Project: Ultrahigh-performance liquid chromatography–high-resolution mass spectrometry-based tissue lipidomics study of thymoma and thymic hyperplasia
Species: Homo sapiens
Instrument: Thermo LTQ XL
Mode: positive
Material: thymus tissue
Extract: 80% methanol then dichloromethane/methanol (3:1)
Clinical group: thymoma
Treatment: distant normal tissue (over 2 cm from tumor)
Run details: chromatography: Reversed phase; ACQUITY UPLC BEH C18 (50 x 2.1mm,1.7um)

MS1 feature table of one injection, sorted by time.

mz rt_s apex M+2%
384.333 765 1.3e4 -
117.146 765 3.7e3 -
429.473 765 3.6e3 -
436.342 767 3.8e4 -
385.342 767 5.1e3 -
749.623 767 5.0e3 -
663.573 767 4.6e3 -
213.005 767 4.0e3 -
161.107 767 3.1e3 -
198.095 770 8.3e3 -
338.333 770 6.0e3 -
274.018 770 3.2e3 -
748.620 771 1.1e4 -
586.539 771 4.7e3 -
429.465 771 4.1e3 -
339.335 771 3.6e3 -
775.639 772 4.1e3 -
160.181 772 4.1e3 -
429.376 772 3.8e3 -
199.965 773 5.7e3 -
690.602 773 4.0e3 -
799.852 773 3.5e3 -
429.417 774 1.1e4 -
633.484 774 9.3e3 -
790.571 774 3.2e3 -
662.570 775 1.0e4 -
665.492 775 3.3e3 -
146.117 776 3.8e3 -
429.469 776 3.8e3 -
218.060 777 3.2e3 -
385.363 777 3.0e3 -
640.586 778 3.8e4 -
312.017 778 3.0e3 -
617.510 779 1.6e4 -
494.528 779 8.0e3 -
198.097 779 7.4e3 -
384.365 779 5.5e3 -
384.336 780 1.5e4 -
429.393 780 8.6e3 -
123.091 780 6.0e3 -
759.232 780 4.7e3 -
385.361 780 3.7e3 -
774.635 781 8.2e3 -
198.099 783 8.2e3 -
429.367 783 3.3e3 -
104.107 784 3.1e4 -
643.525 784 8.1e3 -
105.069 784 3.1e3 -
704.558 785 3.5e3 -
666.602 786 2.6e4 9
338.328 786 5.2e3 -
429.460 786 4.0e3 -
116.081 788 7.9e3 -
659.499 788 6.9e3 -
199.966 788 5.5e3 -
384.337 789 1.4e4 -
429.391 789 8.0e3 -
193.974 791 5.6e3 -
774.648 791 4.1e3 -
384.365 792 5.1e3 -
429.367 793 3.3e3 -
161.071 794 4.3e3 -
429.433 794 3.3e3 -
436.349 794 3.1e3 -
780.588 796 1.4e4 16
157.134 796 6.3e3 -
128.070 796 3.1e3 -
799.677 798 3.2e3 -
239.147 798 3.2e3 -
151.062 798 3.0e3 -
198.098 799 7.2e3 -
199.970 801 5.8e3 -
429.435 801 3.2e3 -
384.372 802 5.0e3 -
623.643 802 4.9e3 -
176.107 802 4.7e3 -
100.112 802 4.5e3 -
338.326 802 4.0e3 -
578.586 803 4.4e4 -
429.424 804 7.1e3 -
231.971 805 3.7e3 -
151.035 806 1.2e4 -
198.093 806 7.5e3 -
1108.770 806 7.1e3 31
152.070 806 6.8e3 -
199.968 806 5.2e3 -
429.452 807 4.4e3 -
136.061 807 3.3e3 -
130.159 815 2.9e4 -
384.335 815 1.4e4 -
664.586 816 6.1e3 -
640.575 816 3.5e3 -
151.096 816 3.3e3 -
198.095 817 9.0e3 -
384.326 817 7.1e3 -
643.526 817 5.7e3 -
429.378 817 4.7e3 -
429.467 817 4.0e3 -
312.362 820 3.5e3 -
158.118 820 3.2e3 -
174.055 821 3.5e3 -
199.962 824 5.9e3 -
782.604 826 5.8e3 -
199.965 827 5.2e3 -
205.086 827 3.5e3 -
157.134 827 3.4e3 -
813.661 828 3.1e3 -
385.340 829 4.9e3 -
428.393 830 3.7e3 -
189.102 831 3.9e4 -
429.449 831 5.0e3 -
431.418 831 4.3e3 -
791.633 832 7.0e3 -
431.383 832 3.1e3 -
299.306 832 3.0e3 -
272.938 832 3.0e3 -
756.588 833 2.1e4 -
429.395 833 9.5e3 -
385.340 833 8.3e3 -
384.309 833 5.4e3 -
780.601 833 3.1e3 -
705.584 834 4.2e3 -
339.331 834 4.0e3 -
594.581 835 3.1e4 -
384.335 835 1.9e4 -
787.641 835 1.3e4 -
430.420 835 3.7e3 -
787.697 837 1.5e4 -
790.630 837 1.4e4 -
199.966 837 7.1e3 -
639.638 837 3.6e3 -
393.291 837 3.1e3 -
788.626 838 8.0e3 -
415.389 838 7.0e3 -
429.386 838 6.7e3 -
352.321 838 3.8e3 -
302.305 838 3.2e3 -
646.613 839 4.2e4 13
429.444 839 6.9e3 -
704.580 839 6.7e3 -
579.589 839 5.9e3 -
384.382 839 5.8e3 -
633.504 839 4.5e3 -
799.864 839 4.3e3 -
196.920 839 4.2e3 -
455.420 839 4.1e3 -
384.303 839 3.6e3 -
1109.775 839 3.1e3 -
107.352 839 3.0e3 -
656.582 839 2.9e4 10
429.391 839 1.5e4 -
809.648 839 1.1e4 -
788.702 839 8.8e3 -
946.718 839 6.0e3 -
691.670 839 5.6e3 -
413.311 839 5.6e3 -
429.430 839 4.9e3 -
808.619 839 4.0e3 -
871.619 839 3.7e3 -
618.401 839 3.3e3 -
407.332 840 4.6e4 -
767.686 840 3.4e4 9
384.325 840 9.7e3 -
384.370 840 9.4e3 -
572.441 840 7.7e3 -
788.639 840 7.4e3 -
787.745 840 6.2e3 -
401.373 840 5.9e3 -
429.367 840 5.4e3 -
429.434 840 5.4e3 -
385.363 840 5.3e3 -
338.322 840 5.1e3 -
839.697 840 5.0e3 -
445.399 840 4.5e3 -
781.595 840 3.2e3 -
457.436 841 2.9e4 -
816.645 841 1.4e4 -
857.629 841 8.1e3 -
338.327 841 7.0e3 -
229.199 841 3.4e3 -
1108.772 841 3.4e3 -
384.394 841 3.1e3 -
429.373 842 5.5e3 -
430.398 842 3.9e3 -
813.720 842 3.0e3 -
198.099 843 1.1e4 -
642.578 843 5.5e3 -
1003.935 843 3.8e3 -
424.301 843 3.3e3 -
667.605 843 3.0e3 -
665.654 844 1.2e4 -
659.521 844 1.2e4 -
368.425 844 7.6e3 -
338.327 844 6.7e3 -
602.583 844 6.0e3 -
813.653 844 4.2e3 -
286.927 844 3.4e3 -
1042.859 844 3.3e3 -
384.337 845 2.5e4 -
458.438 845 8.0e3 -
